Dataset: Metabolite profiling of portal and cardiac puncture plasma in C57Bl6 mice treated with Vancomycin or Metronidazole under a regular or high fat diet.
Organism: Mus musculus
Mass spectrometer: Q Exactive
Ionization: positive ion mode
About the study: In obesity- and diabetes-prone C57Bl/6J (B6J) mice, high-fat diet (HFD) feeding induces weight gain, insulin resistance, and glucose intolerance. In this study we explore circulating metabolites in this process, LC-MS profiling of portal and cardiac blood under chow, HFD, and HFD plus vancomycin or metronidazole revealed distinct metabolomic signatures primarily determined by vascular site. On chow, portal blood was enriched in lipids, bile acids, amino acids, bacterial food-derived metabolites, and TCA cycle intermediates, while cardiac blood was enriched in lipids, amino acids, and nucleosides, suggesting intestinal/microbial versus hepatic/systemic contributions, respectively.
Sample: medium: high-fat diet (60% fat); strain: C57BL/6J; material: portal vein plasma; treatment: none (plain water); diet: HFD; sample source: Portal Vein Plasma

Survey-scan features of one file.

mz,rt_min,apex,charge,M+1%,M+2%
504.277,1.65,2.3e5,-,-,-
459.380,1.65,2.1e5,-,-,-
316.246,1.65,2.1e5,-,-,-
469.386,1.65,2.0e5,-,-,-
762.492,1.65,2.0e5,-,-,-
446.236,1.65,1.9e5,-,-,-
519.369,1.65,1.7e5,-,-,-
399.271,1.65,1.7e5,-,-,-
460.323,1.65,1.7e5,-,-,-
662.406,1.65,1.6e6,1,38,9
676.420,1.65,1.6e6,1,38,10
446.308,1.65,1.3e6,-,-,-
359.240,1.65,5.5e5,1,16,-
376.266,1.65,5.3e5,1,27,-
443.309,1.65,4.3e5,1,23,-
442.168,1.65,4.0e5,1,21,-
576.371,1.65,3.5e5,1,33,-
590.386,1.65,3.5e5,1,34,-
269.097,1.65,3.2e5,-,-,-
283.142,1.65,1.9e5,-,-,-
385.256,1.65,1.7e5,-,-,-
278.127,1.65,1.6e5,-,-,-
184.096,1.66,3.8e5,-,-,-
429.282,1.66,2.4e5,-,-,-
137.059,1.66,2.4e5,-,-,-
748.476,1.66,2.0e5,-,-,-
521.417,1.66,2.0e5,-,-,-
197.152,1.66,1.9e5,-,-,-
207.173,1.66,1.7e5,-,-,-
303.229,1.66,6.2e5,1,23,-
495.290,1.66,3.6e5,-,-,-
225.183,1.66,3.0e5,-,-,-
590.422,1.66,2.6e5,1,35,-
562.355,1.66,2.5e5,-,-,-
251.199,1.66,2.4e5,-,-,-
681.375,1.66,2.0e5,-,-,-
653.345,1.66,1.8e5,-,-,-
590.474,1.66,1.7e5,-,-,-
734.270,1.66,1.6e5,1,50,-
223.168,1.66,8.5e5,1,16,-
648.390,1.66,8.4e5,1,36,11
504.350,1.66,7.2e5,1,39,-
221.152,1.66,6.6e5,1,16,-
264.052,1.66,4.4e5,-,-,-
487.323,1.66,3.8e5,-,-,-
578.255,1.66,3.5e5,1,38,-
447.311,1.66,3.4e5,-,-,-
463.375,1.66,3.1e5,-,-,-
667.361,1.66,2.3e5,-,-,-
250.986,1.66,2.0e5,-,-,-
541.370,1.66,1.7e5,-,-,-
473.308,1.67,2.3e6,1,28,-
385.343,1.67,6.5e5,1,32,-
460.297,1.67,4.9e5,-,-,-
165.090,1.67,4.4e5,-,-,-
195.137,1.67,2.7e5,-,-,-
285.092,1.67,2.6e5,-,-,-
250.036,1.67,2.2e5,-,-,-
326.147,1.67,1.6e5,-,-,-
666.613,1.67,1.0e6,1,55,11
634.374,1.67,8.0e5,1,35,-
455.297,1.67,5.1e5,1,35,-
481.274,1.67,3.4e5,-,-,-
559.379,1.67,3.3e5,1,51,-
432.292,1.67,2.7e5,-,-,-
305.245,1.67,1.8e5,-,-,-
567.345,1.67,1.7e5,-,-,-
223.987,1.68,7.6e5,-,-,-
441.281,1.68,6.5e5,1,26,-
149.132,1.68,3.4e5,-,-,-
83.060,1.68,2.2e5,-,-,-
502.261,1.68,1.9e5,-,-,-
476.319,1.68,3.0e6,1,27,5
459.292,1.68,2.6e6,-,-,-
161.131,1.68,7.0e5,-,-,-
175.147,1.68,4.0e5,-,-,-
189.163,1.68,2.3e5,-,-,-
397.379,1.68,1.9e5,-,-,-
163.147,1.68,1.7e5,-,-,-
576.406,1.69,2.7e6,1,29,8
562.391,1.69,1.5e6,1,33,-
502.240,1.69,9.0e5,1,31,-
502.334,1.69,6.4e5,1,30,-
243.209,1.69,5.2e5,1,21,-
147.116,1.69,4.6e5,-,-,-
121.100,1.69,3.8e5,-,-,-
545.365,1.69,3.7e5,-,-,-
383.364,1.69,3.5e5,1,33,-
219.209,1.69,2.8e5,-,-,-
203.178,1.69,2.5e5,-,-,-
92.335,1.69,2.4e5,-,-,-
354.261,1.69,2.4e5,-,-,-
257.224,1.69,2.3e5,-,-,-
81.069,1.69,1.8e5,-,-,-
483.232,1.69,1.8e5,-,-,-
373.271,1.69,8.7e5,1,28,-
135.116,1.69,5.5e5,-,-,-
620.358,1.69,5.0e5,1,39,-
516.350,1.69,3.7e5,1,29,-
614.239,1.69,3.5e5,1,28,-
205.194,1.69,2.1e5,-,-,-
430.276,1.69,1.8e5,-,-,-
133.100,1.69,1.8e5,-,-,-
217.194,1.69,1.7e5,-,-,-
493.274,1.69,1.7e5,-,-,-
391.282,1.70,1.8e6,1,27,-
453.243,1.70,4.2e5,1,39,-
611.498,1.70,2.4e5,-,-,-
359.157,1.70,2.3e5,-,-,-
527.354,1.70,2.1e5,-,-,-
233.225,1.70,2.1e5,-,-,-
317.193,1.70,1.3e6,1,17,-
274.199,1.70,6.1e5,-,-,-
546.360,1.70,3.2e5,-,-,-
499.323,1.71,1.1e6,1,27,-
539.316,1.71,6.9e5,1,32,-
345.224,1.71,5.3e5,-,-,-
418.276,1.71,4.9e5,-,-,-
429.270,1.71,4.4e5,-,-,-
606.344,1.71,4.0e5,1,41,-
551.385,1.71,3.4e5,-,-,-
325.250,1.71,3.2e5,-,-,-
355.260,1.71,3.1e5,-,-,-
335.234,1.71,2.7e5,-,-,-
327.250,1.71,1.9e5,-,-,-
353.245,1.71,3.0e6,1,25,-
488.318,1.71,2.6e6,1,28,-
413.250,1.71,2.4e6,1,23,-
474.303,1.71,1.9e6,1,29,-
517.334,1.71,1.8e6,1,33,-
439.227,1.71,1.3e6,1,21,-
334.220,1.71,1.2e6,1,23,-
504.322,1.71,1.1e6,1,26,-
646.535,1.71,7.0e5,1,54,27
362.251,1.71,6.6e5,-,-,-
180.101,1.71,4.2e5,-,-,-
413.214,1.71,3.4e5,-,-,-
394.223,1.71,3.1e5,-,-,-
449.146,1.71,2.9e5,-,-,-
409.328,1.71,2.8e5,-,-,-
678.399,1.71,2.7e5,-,-,-
592.328,1.71,2.4e5,-,-,-
415.318,1.71,2.1e5,-,-,-
578.312,1.71,2.0e5,-,-,-
271.203,1.71,1.9e5,-,-,-
301.152,1.71,1.8e5,-,-,-
399.235,1.71,3.0e6,1,24,-
458.271,1.71,1.6e6,1,29,-
465.243,1.71,1.5e6,1,24,-
277.126,1.71,5.9e5,-,-,-
522.235,1.71,3.4e5,-,-,-
431.297,1.72,1.1e6,1,18,-
462.199,1.72,7.9e5,1,35,-
331.209,1.72,5.1e5,-,-,-
348.235,1.72,4.3e5,-,-,-
320.204,1.72,4.1e5,-,-,-
541.275,1.72,3.4e5,-,-,-
345.261,1.72,2.4e5,-,-,-
219.194,1.72,4.6e5,-,-,-
236.220,1.72,3.2e5,-,-,-
343.162,1.72,1.7e5,-,-,-
130.084,1.72,1.6e5,-,-,-
518.330,1.73,5.3e5,1,33,-
655.270,1.73,2.2e5,-,-,-
463.227,1.73,1.9e5,-,-,-
385.219,1.73,1.8e6,1,27,-
511.285,1.73,1.5e6,1,29,-
451.227,1.73,7.3e5,1,39,-
306.189,1.73,7.1e5,-,-,-
331.245,1.73,6.5e5,1,22,-
313.235,1.73,5.7e5,1,22,-
650.638,1.73,5.6e5,1,47,-
399.271,1.73,5.1e5,-,-,-
734.462,1.73,1.7e5,-,-,-
648.624,1.74,2.1e6,1,45,-
371.204,1.74,9.6e5,-,-,-
425.212,1.74,7.8e5,1,25,-
630.612,1.74,5.5e5,1,45,-
214.121,1.74,4.9e5,-,-,-
404.260,1.74,4.3e5,-,-,-
646.608,1.74,4.3e5,1,45,-
636.623,1.74,4.2e5,1,47,-
388.266,1.74,3.9e5,-,-,-
390.245,1.74,3.8e5,-,-,-
374.251,1.74,3.7e5,-,-,-
438.215,1.74,2.4e5,-,-,-
430.240,1.74,7.9e5,1,34,-
419.178,1.74,3.6e5,-,-,-
302.230,1.74,3.4e5,-,-,-
211.108,1.74,3.3e5,-,-,-
372.152,1.74,3.2e5,-,-,-
238.178,1.74,2.8e5,-,-,-
120.044,1.74,2.1e5,-,-,-
203.090,1.74,1.8e5,-,-,-
113.059,1.74,1.7e5,-,-,-
411.234,1.75,5.2e5,-,-,-
288.215,1.75,2.1e5,-,-,-
602.582,1.75,2.1e5,-,-,-
401.250,1.75,1.8e5,-,-,-
138.054,1.75,1.6e5,-,-,-
433.259,1.75,2.4e6,-,-,-
497.269,1.75,2.2e6,1,31,-
317.230,1.75,1.9e6,1,18,-
299.219,1.75,1.3e6,1,18,-
420.293,1.75,1.3e6,1,29,-
385.255,1.75,9.5e5,1,19,-
437.212,1.75,9.2e5,-,-,-
620.592,1.75,6.9e5,1,42,-
411.196,1.75,5.3e5,-,-,-
129.090,1.75,4.3e5,-,-,-
634.608,1.75,2.9e5,-,-,-
397.180,1.75,2.8e5,-,-,-
273.215,1.75,2.5e5,-,-,-
287.219,1.75,2.1e5,-,-,-
560.229,1.75,1.8e5,-,-,-
325.235,1.75,1.8e5,-,-,-
461.271,1.75,2.3e6,1,22,-
267.170,1.75,1.9e6,1,19,-
483.253,1.75,1.9e6,-,-,-
375.198,1.75,1.8e6,1,19,-
389.250,1.75,1.2e6,-,-,-
622.608,1.75,1.1e6,1,44,-
329.147,1.75,8.1e5,-,-,-
425.249,1.75,6.1e5,1,26,-
401.338,1.75,5.2e5,-,-,-
157.121,1.75,3.7e5,-,-,-
217.142,1.75,3.7e5,-,-,-
441.245,1.75,3.3e5,-,-,-
205.142,1.75,3.2e5,-,-,-
243.194,1.75,2.4e5,-,-,-
604.598,1.75,2.3e5,-,-,-
269.209,1.75,2.3e5,-,-,-
129.127,1.75,2.2e5,-,-,-
346.220,1.76,1.7e6,1,20,-
406.277,1.76,1.7e6,1,27,-
256.189,1.76,1.6e6,-,-,-
371.240,1.76,1.6e6,1,19,-
594.577,1.76,3.9e5,-,-,-
195.137,1.76,3.5e5,-,-,-
242.173,1.76,3.1e5,-,-,-
174.148,1.76,2.9e5,-,-,-
454.171,1.76,2.2e5,-,-,-
230.174,1.76,2.1e5,-,-,-
447.256,1.76,2.3e6,1,23,-
378.209,1.76,1.8e6,1,23,-
155.106,1.76,1.4e6,-,-,-
361.183,1.76,1.2e6,1,16,-
178.085,1.76,8.5e5,-,-,-
156.137,1.76,8.3e5,-,-,-
423.196,1.76,6.4e5,-,-,-
325.197,1.76,5.8e5,-,-,-
327.214,1.76,5.7e5,-,-,-
279.111,1.76,5.3e5,-,-,-
297.203,1.76,5.2e5,-,-,-
139.111,1.76,5.0e5,-,-,-
397.218,1.76,4.8e5,-,-,-
253.178,1.76,4.1e5,-,-,-
416.225,1.76,3.4e5,-,-,-
210.111,1.76,3.1e5,-,-,-
666.634,1.76,2.8e5,-,-,-
311.219,1.76,2.8e5,-,-,-
101.059,1.76,2.4e5,-,-,-
265.102,1.76,2.4e5,-,-,-
348.162,1.76,2.1e5,-,-,-
385.292,1.76,1.7e5,-,-,-
387.235,1.76,1.7e5,-,-,-
432.189,1.77,2.2e6,1,29,-
469.238,1.77,1.6e6,1,25,-
315.178,1.77,1.2e6,1,22,-
246.168,1.77,1.0e6,-,-,-
273.204,1.77,9.8e5,1,19,-
357.224,1.77,9.4e5,-,-,-
392.261,1.77,9.0e5,-,-,-
357.261,1.77,7.9e5,-,-,-
371.276,1.77,7.3e5,-,-,-
364.230,1.77,7.0e5,-,-,-
409.180,1.77,5.9e5,-,-,-
315.131,1.77,5.4e5,-,-,-
306.225,1.77,4.6e5,-,-,-
357.188,1.77,4.0e5,-,-,-
286.199,1.77,3.1e5,-,-,-
293.172,1.77,2.4e5,-,-,-
152.106,1.77,2.3e5,-,-,-
339.214,1.77,2.3e5,-,-,-
330.150,1.77,2.0e5,-,-,-
334.256,1.77,1.8e5,-,-,-
332.204,1.77,1.8e6,1,21,-
218.137,1.77,1.8e6,-,-,-
417.281,1.77,1.7e6,1,20,-
375.235,1.77,8.5e5,-,-,-
119.085,1.77,8.3e5,-,-,-
375.271,1.77,6.4e5,-,-,-
203.127,1.77,5.6e5,-,-,-
510.220,1.77,3.7e5,-,-,-
369.187,1.77,3.2e5,-,-,-
265.178,1.77,2.4e5,-,-,-
127.111,1.77,2.2e5,-,-,-
279.193,1.77,2.0e5,-,-,-
165.126,1.77,1.9e5,-,-,-
350.214,1.78,1.0e6,1,24,-
228.158,1.78,7.2e5,-,-,-
631.234,1.78,1.6e5,-,-,-
276.215,1.78,1.4e6,-,-,-
301.162,1.78,7.8e5,-,-,-
272.184,1.78,5.1e5,-,-,-
295.188,1.78,4.6e5,-,-,-
221.116,1.78,4.5e5,-,-,-
249.147,1.78,3.4e5,-,-,-
255.194,1.78,3.3e5,-,-,-
185.127,1.78,3.3e5,-,-,-
402.208,1.78,3.0e5,-,-,-
405.163,1.78,2.6e5,-,-,-
115.075,1.78,2.4e5,-,-,-
358.264,1.78,2.1e5,-,-,-
241.178,1.79,2.9e6,1,17,-
390.208,1.79,2.3e6,1,15,-
455.222,1.79,1.2e6,1,24,-
232.153,1.79,1.2e6,-,-,-
304.173,1.79,1.1e6,-,-,-
358.219,1.79,1.1e6,-,-,-
376.193,1.79,9.9e5,-,-,-
318.188,1.79,9.6e5,-,-,-
97.101,1.79,7.4e5,-,-,-
406.313,1.79,7.3e5,-,-,-
641.255,1.79,7.3e5,1,29,-
364.194,1.79,6.9e5,-,-,-
378.245,1.79,6.9e5,-,-,-
143.106,1.79,6.4e5,-,-,-
476.282,1.79,5.7e5,-,-,-
347.167,1.79,4.4e5,-,-,-
216.158,1.79,4.0e5,-,-,-
333.188,1.79,3.7e5,-,-,-
388.157,1.79,3.4e5,-,-,-
395.164,1.79,3.4e5,-,-,-
226.106,1.79,3.0e5,-,-,-
124.111,1.79,2.4e5,-,-,-
290.157,1.79,2.4e5,-,-,-
219.100,1.79,2.0e5,-,-,-
344.225,1.79,2.0e5,-,-,-
399.247,1.79,2.1e6,1,26,-
320.240,1.79,1.2e6,1,20,-
538.516,1.79,1.2e6,1,42,-
109.101,1.79,7.2e5,-,-,-
344.204,1.79,6.5e5,-,-,-
311.182,1.79,6.1e5,-,-,-
423.211,1.79,5.8e5,-,-,-
107.085,1.79,5.7e5,-,-,-
347.157,1.79,5.2e5,-,-,-
207.137,1.79,4.9e5,-,-,-
508.205,1.79,3.7e5,-,-,-
284.183,1.79,3.6e5,-,-,-
341.229,1.79,3.4e5,-,-,-
491.282,1.79,2.6e5,-,-,-
123.116,1.79,2.3e5,-,-,-
640.157,1.79,2.2e5,-,-,-
135.079,1.79,1.9e6,-,-,-
329.193,1.79,1.5e6,1,19,-
419.225,1.79,1.0e6,-,-,-
441.206,1.79,8.8e5,-,-,-
287.147,1.79,6.7e5,-,-,-
520.505,1.79,5.3e5,-,-,-
132.044,1.79,4.6e5,-,-,-
83.084,1.79,4.2e5,-,-,-
508.308,1.79,4.1e5,-,-,-
282.168,1.79,3.6e5,-,-,-
268.152,1.79,3.4e5,-,-,-
336.199,1.79,3.4e5,-,-,-
350.178,1.79,3.0e5,-,-,-
111.019,1.79,2.7e5,-,-,-
355.146,1.79,2.7e5,-,-,-
277.218,1.79,2.5e5,-,-,-
71.225,1.79,2.0e5,-,-,-
221.152,1.80,9.0e5,-,-,-
375.152,1.80,9.0e5,1,28,-
146.059,1.80,8.7e5,-,-,-
267.157,1.80,8.3e5,-,-,-
237.110,1.80,8.3e5,-,-,-
313.139,1.80,4.7e5,-,-,-
370.105,1.80,4.1e5,-,-,-
330.188,1.80,3.9e5,-,-,-
389.168,1.80,3.6e5,-,-,-
298.199,1.80,3.3e5,-,-,-
210.148,1.80,3.2e5,-,-,-
359.203,1.80,2.9e5,-,-,-
398.201,1.80,2.7e5,-,-,-
214.142,1.80,2.5e5,-,-,-
383.237,1.80,2.6e6,1,25,-
223.131,1.80,1.3e6,1,21,-
427.191,1.80,5.2e5,-,-,-
362.178,1.80,4.5e5,-,-,-
473.271,1.80,4.5e5,-,-,-
388.202,1.80,4.4e5,-,-,-
181.121,1.80,3.7e5,-,-,-
308.292,1.80,2.4e5,-,-,-
422.235,1.81,2.2e6,1,18,-
222.057,1.81,1.6e6,1,14,-
256.153,1.81,1.5e6,-,-,-
281.172,1.81,6.0e5,-,-,-
365.190,1.81,3.5e5,-,-,-
442.210,1.81,3.0e5,-,-,-
